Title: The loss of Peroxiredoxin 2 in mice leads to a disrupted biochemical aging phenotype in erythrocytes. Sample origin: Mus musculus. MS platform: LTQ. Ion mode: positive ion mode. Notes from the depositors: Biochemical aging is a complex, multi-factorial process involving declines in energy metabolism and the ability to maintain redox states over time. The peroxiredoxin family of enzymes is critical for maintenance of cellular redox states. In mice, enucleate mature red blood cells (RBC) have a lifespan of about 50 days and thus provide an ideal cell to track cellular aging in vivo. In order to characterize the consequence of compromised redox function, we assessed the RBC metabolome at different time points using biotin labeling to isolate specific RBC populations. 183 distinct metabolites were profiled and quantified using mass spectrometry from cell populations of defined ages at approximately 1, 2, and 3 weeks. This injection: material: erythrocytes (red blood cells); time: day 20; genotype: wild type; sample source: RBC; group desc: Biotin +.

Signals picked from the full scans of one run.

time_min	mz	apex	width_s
6.00	422.3	1.1e4	3
6.00	637.9	8.3e3	3
6.00	571.0	7.9e3	3
6.00	565.5	7.9e3	6
6.01	662.9	2.3e4	3
6.01	669.5	1.1e4	3
6.01	277.2	9.6e3	2
6.01	339.2	9.5e3	5
6.01	429.3	9.3e3	5
6.01	375.5	8.3e3	9
6.01	488.1	6.6e3	3
6.02	129.1	3.3e4	51
6.02	794.3	2.2e4	7
6.02	799.8	1.4e4	3
6.02	984.5	1.3e4	5
6.02	642.6	1.0e4	3
6.02	274.2	9.9e3	5
6.02	799.1	9.3e3	2
6.02	886.9	6.9e3	5
6.02	146.2	6.8e3	21
6.02	631.1	6.4e3	3
6.02	344.4	9.5e3	4
6.02	119.0	6.3e3	5
6.03	313.3	1.5e4	3
6.03	932.3	9.9e3	3
6.03	731.5	6.9e3	4
6.03	899.8	6.4e3	2
6.04	367.4	1.7e4	5
6.04	871.5	7.0e3	6
6.04	844.3	3.0e4	5
6.04	855.8	1.4e4	2
6.04	302.8	7.3e3	4
6.05	797.6	2.7e4	5
6.05	682.1	1.7e4	4
6.05	842.5	1.6e4	3
6.05	983.7	1.5e4	5
6.05	671.9	1.3e4	10
6.05	644.6	9.6e3	3
6.05	291.2	8.4e3	4
6.05	960.0	7.1e3	2
6.06	717.5	2.6e4	5
6.06	292.4	6.3e3	4
6.06	305.2	6.2e3	3
6.07	889.4	1.8e4	6
6.07	917.5	1.5e4	2
6.07	701.9	1.3e4	3
6.07	134.2	9.7e3	9
6.07	854.5	9.6e3	2
6.07	877.5	7.4e3	2
6.07	998.8	6.4e3	4
6.07	742.3	2.2e4	5
6.07	238.3	7.3e3	5
6.07	117.2	6.3e3	3
6.08	233.4	2.1e4	3
6.08	478.0	2.0e4	9
6.08	888.4	2.0e4	6
6.08	843.7	1.7e4	6
6.08	840.4	1.5e4	3
6.08	431.3	1.4e4	6
6.08	556.2	1.0e4	2
6.08	628.6	8.4e3	4
6.08	364.4	8.1e3	4
6.08	463.6	7.5e3	4
6.08	137.2	6.9e3	4
6.09	812.5	4.6e4	14
6.09	833.7	2.0e4	3
6.09	695.9	1.8e4	4
6.09	348.2	1.6e4	3
6.09	321.2	1.5e4	2
6.09	582.2	1.4e4	5
6.09	890.4	1.4e4	4
6.09	250.2	1.3e4	4
6.09	838.6	1.2e4	3
6.09	309.1	1.1e4	8
6.09	366.1	1.0e4	4
6.09	267.3	9.8e3	3
6.09	583.3	9.0e3	3
6.09	672.7	8.2e3	7
6.09	505.7	7.2e3	3
6.09	409.0	3.4e4	4
6.09	390.3	2.8e4	4
6.09	834.3	2.4e4	5
6.09	848.6	2.3e4	3
6.09	160.3	2.2e4	9
6.09	857.4	1.5e4	9
6.09	826.6	1.3e4	5
6.09	458.4	1.3e4	4
6.09	453.3	1.2e4	8
6.09	870.5	1.2e4	5
6.09	475.3	1.1e4	6
6.09	252.1	1.1e4	2
6.09	730.0	1.0e4	2
6.09	823.7	8.7e3	5
6.09	461.4	8.5e3	4
6.09	529.3	8.2e3	9
6.09	591.5	7.4e3	3
6.09	350.3	6.4e3	3
6.10	212.2	2.9e4	4
6.10	830.5	2.2e4	3
6.10	703.5	2.0e4	4
6.10	540.4	1.5e4	6
6.10	823.3	1.4e4	4
6.10	216.1	1.4e4	7
6.10	847.4	1.4e4	6
6.10	691.3	1.4e4	6
6.10	824.7	1.1e4	2
6.10	720.9	1.1e4	3
6.10	141.2	1.0e4	2
6.10	404.1	7.8e3	2
6.10	963.4	6.2e3	4
6.11	302.9	3.5e4	2
6.11	218.1	3.0e4	5
6.11	336.5	2.2e4	4
6.11	405.2	2.0e4	6
6.11	489.5	1.9e4	2
6.11	803.7	1.8e4	5
6.11	662.2	1.5e4	8
6.11	918.4	1.3e4	7
6.11	663.4	1.3e4	4
6.11	370.3	1.2e4	5
6.11	828.7	1.2e4	4
6.11	428.1	1.2e4	5
6.11	345.9	1.1e4	3
6.11	495.3	1.1e4	2
6.11	910.6	1.1e4	3
6.11	634.6	8.8e3	2
6.11	839.5	8.5e3	3
6.11	866.5	8.1e3	5
6.11	446.3	8.0e3	2
6.11	138.2	8.0e3	5
6.11	709.3	6.9e3	3
6.11	795.3	6.6e3	2
6.11	819.3	4.4e4	3
6.11	681.8	3.9e4	1
6.11	608.4	2.8e4	3
6.11	831.3	2.3e4	4
6.11	386.3	2.1e4	6
6.11	490.3	2.0e4	4
6.11	900.5	1.6e4	6
6.11	491.5	1.5e4	4
6.11	775.4	1.5e4	6
6.11	342.3	1.5e4	2
6.11	496.2	1.4e4	3
6.11	416.0	1.2e4	6
6.11	886.3	1.1e4	5
6.11	118.2	9.1e3	7
6.11	532.2	7.3e3	4
6.12	408.5	3.2e4	4
6.12	850.6	2.7e4	4
6.12	897.4	2.1e4	6
6.12	375.7	1.9e4	4
6.12	398.2	1.8e4	8
6.12	542.3	1.7e4	7
6.12	225.1	1.6e4	6
6.12	319.4	1.6e4	4
6.12	373.2	1.5e4	5
6.12	389.4	1.5e4	7
6.12	822.4	1.4e4	6
6.12	247.1	1.3e4	5
6.12	214.6	1.3e4	4
6.12	917.4	1.2e4	2
6.12	862.1	1.2e4	5
6.12	352.4	1.2e4	5
6.12	343.1	1.2e4	4
6.12	404.3	1.1e4	5
6.12	371.7	1.1e4	4
6.12	261.2	1.1e4	5
6.12	526.2	1.0e4	5
6.12	379.3	1.0e4	6
6.12	533.4	9.3e3	2
6.12	144.2	6.5e3	4
6.13	328.9	4.9e4	4
6.13	328.2	3.3e4	6
6.13	659.6	2.8e4	2
6.13	410.1	2.6e4	5
6.13	227.0	2.4e4	5
6.13	226.1	2.1e4	4
6.13	372.3	2.0e4	3
6.13	852.5	1.7e4	2
6.13	854.1	1.6e4	5
6.13	427.2	1.6e4	11
6.13	718.5	1.5e4	4
6.13	777.5	1.4e4	6
6.13	517.4	1.3e4	6
6.13	735.4	1.1e4	4
6.13	464.1	1.0e4	3
6.13	438.3	9.4e3	2
6.13	746.4	4.8e4	10
6.13	302.2	3.9e4	3
6.13	304.1	3.0e4	4
6.13	410.5	2.9e4	8
6.13	770.5	2.8e4	11
6.13	322.0	2.8e4	3
6.13	898.5	2.3e4	8
6.13	334.0	2.2e4	12
6.13	820.3	2.1e4	4
6.13	406.3	2.0e4	5
6.13	774.4	2.0e4	5
6.13	874.4	1.9e4	5
6.13	586.4	1.9e4	3
6.13	609.3	1.8e4	5
6.13	266.2	1.4e4	8
6.13	470.3	1.3e4	6
6.13	276.1	1.1e4	4
6.13	914.5	8.6e3	3
6.14	752.3	3.5e4	5
6.14	791.6	2.8e4	2
6.14	413.4	2.7e4	4
6.14	381.3	1.6e4	8
6.14	414.5	1.4e4	4
6.14	919.4	1.2e4	3
6.14	430.2	1.2e4	6
6.14	341.5	1.0e4	3
6.15	329.8	3.7e4	6
6.15	637.6	3.3e4	2
6.15	792.5	3.2e4	4
6.15	297.2	2.3e4	6
6.15	776.4	2.3e4	6
6.15	887.6	1.8e4	5
6.15	841.1	1.6e4	3
6.15	781.9	1.6e4	2
6.15	822.6	1.4e4	3
6.15	510.1	1.1e4	6
6.15	795.7	1.1e4	2
6.15	365.3	1.0e4	3
6.15	512.4	1.0e4	4
6.15	424.4	9.2e3	2
6.15	347.4	7.6e3	3
6.15	443.2	6.8e3	4
6.15	615.5	3.9e4	2
6.15	896.4	3.1e4	8
6.15	805.9	3.0e4	3
6.15	817.4	2.8e4	6
6.15	856.2	2.6e4	8
6.15	883.6	1.9e4	5
6.15	886.4	1.6e4	8
6.15	488.3	1.1e4	2
6.15	778.4	9.8e3	6
6.15	636.4	8.3e3	3
6.15	115.2	6.8e3	3
6.16	331.9	3.2e4	5
6.16	312.3	2.4e4	5
6.16	710.6	1.5e4	4
6.16	423.7	1.4e4	4
6.16	446.1	1.3e4	4
6.16	457.6	1.0e4	4
6.16	444.1	8.7e3	5
6.17	747.5	3.2e4	4
6.17	322.5	2.4e4	5
6.17	769.8	2.1e4	5
6.17	826.3	1.7e4	4
6.17	400.4	1.6e4	5
6.17	745.7	1.4e4	4
6.17	507.5	1.1e4	3
6.17	476.6	1.1e4	4
6.17	304.7	4.5e4	10
6.17	816.6	3.6e4	5
6.17	893.4	3.0e4	7
6.17	458.3	1.4e4	2
6.17	700.7	1.2e4	3
6.17	459.4	1.2e4	7
6.17	494.5	9.2e3	5
6.18	549.8	4.6e4	4
6.18	571.4	3.0e4	4
6.18	881.3	2.7e4	4
6.18	226.2	2.4e4	22
6.18	162.1	2.0e4	6
6.18	842.5	1.9e4	5
6.18	361.4	1.8e4	17
6.18	614.1	1.6e4	2
6.18	846.1	1.6e4	7
6.18	547.5	1.5e4	7
6.18	491.0	1.4e4	5
6.18	132.2	9.4e3	12
6.18	649.5	9.1e3	5
6.19	302.1	4.4e4	3
6.19	527.4	4.0e4	3
6.19	334.5	2.4e4	5
6.19	237.1	2.3e4	2
6.19	414.1	1.9e4	8
6.19	877.9	1.7e4	3
6.19	311.2	1.7e4	7
6.19	342.4	1.6e4	2
6.19	800.6	1.3e4	10
6.19	548.7	1.3e4	3
6.19	510.7	1.3e4	5
6.19	664.4	1.0e4	3
6.19	486.1	1.0e4	4
6.19	476.1	9.6e3	5
6.19	733.8	9.0e3	2
6.19	868.4	3.9e4	4
6.19	803.7	3.9e4	4
6.19	323.2	3.5e4	9
6.19	329.5	2.9e4	2
6.19	895.4	2.7e4	4
6.19	885.5	1.9e4	3
6.19	326.2	1.9e4	4
6.19	883.2	1.8e4	5
6.19	846.9	1.6e4	4
6.20	724.3	4.9e4	4
6.20	536.3	2.3e4	3
6.20	270.1	2.0e4	7
6.20	283.2	2.0e4	6
6.20	496.3	1.6e4	7
6.20	489.9	1.6e4	4
6.20	838.5	1.4e4	7
6.20	921.3	1.4e4	4
6.21	224.0	5.3e4	31
6.21	772.5	5.2e4	5
6.21	892.3	4.5e4	7
6.21	338.2	4.4e4	7
6.21	804.6	3.3e4	4
6.21	506.0	2.9e4	2
6.21	191.1	2.9e4	6
6.21	222.0	2.5e4	6
6.21	240.1	2.1e4	19
6.21	713.9	1.8e4	5
6.21	380.1	1.7e4	3
6.21	429.3	1.3e4	18
6.21	871.8	1.3e4	4
6.21	706.3	1.3e4	5
6.21	455.2	1.2e4	6
6.21	541.7	1.1e4	5
6.21	693.3	1.1e4	5
6.21	352.1	1.1e4	3
6.21	731.5	7.2e3	2
6.21	809.8	5.3e4	2
6.21	505.4	3.8e4	3
6.21	894.4	3.3e4	8
6.21	232.1	2.4e4	19
6.21	852.2	2.1e4	2
6.21	413.6	2.0e4	4
6.21	882.4	1.8e4	10
6.21	351.1	1.7e4	5
6.21	913.4	1.5e4	4
6.21	726.2	1.5e4	3
6.21	782.6	1.4e4	5
6.21	485.3	1.4e4	9
6.21	471.4	1.3e4	6
6.21	552.3	1.3e4	5
6.21	539.2	1.3e4	2
6.21	154.4	1.3e4	3
6.21	499.3	1.2e4	8
6.21	464.2	1.2e4	4
6.21	573.3	1.1e4	5
6.22	831.8	3.6e4	2
6.22	608.1	2.9e4	8
6.22	336.5	2.8e4	2
6.22	880.4	2.7e4	3
6.22	848.2	2.3e4	7
6.22	319.9	2.2e4	11
6.22	259.1	2.2e4	2
6.22	345.1	2.0e4	12
6.22	759.6	1.9e4	4
6.22	843.6	1.7e4	6
6.22	389.3	1.7e4	7
6.22	496.8	1.5e4	4
6.22	524.4	1.5e4	5
6.22	700.6	1.5e4	2
6.22	463.1	1.5e4	5
6.22	663.4	1.4e4	7
6.22	462.1	1.3e4	6
6.22	745.6	1.3e4	4
6.22	512.2	1.2e4	2
6.22	500.4	8.2e3	4
6.22	138.2	8.0e3	3
6.23	818.4	3.7e4	9
6.23	440.2	3.4e4	7
6.23	423.3	2.1e4	6
6.23	483.7	2.1e4	3
6.23	444.3	1.9e4	6
6.23	730.2	1.8e4	4
6.23	919.5	1.7e4	4
6.23	376.3	1.6e4	17
6.23	495.6	1.5e4	6
6.23	348.2	1.2e4	3
6.23	378.4	1.1e4	4
6.23	457.3	1.1e4	8
6.23	644.4	1.1e4	4
6.23	428.6	9.4e3	6
6.23	637.5	9.1e3	6
6.23	516.9	8.4e3	3
6.23	144.2	8.2e3	4
6.23	749.5	4.3e4	4
6.23	285.1	3.3e4	4
6.23	504.3	2.3e4	8
6.23	363.1	2.1e4	5
6.23	720.3	2.1e4	6
6.23	878.4	2.0e4	4
6.23	293.1	2.0e4	10
6.23	423.2	1.9e4	10
6.23	740.2	1.7e4	6
6.23	741.7	1.6e4	3
6.23	889.5	1.2e4	6
6.23	116.2	1.2e4	4
6.23	481.2	8.6e3	5
6.23	500.1	7.4e3	7
6.24	392.1	5.5e4	5
6.24	432.5	4.8e4	3
6.24	859.6	4.5e4	2
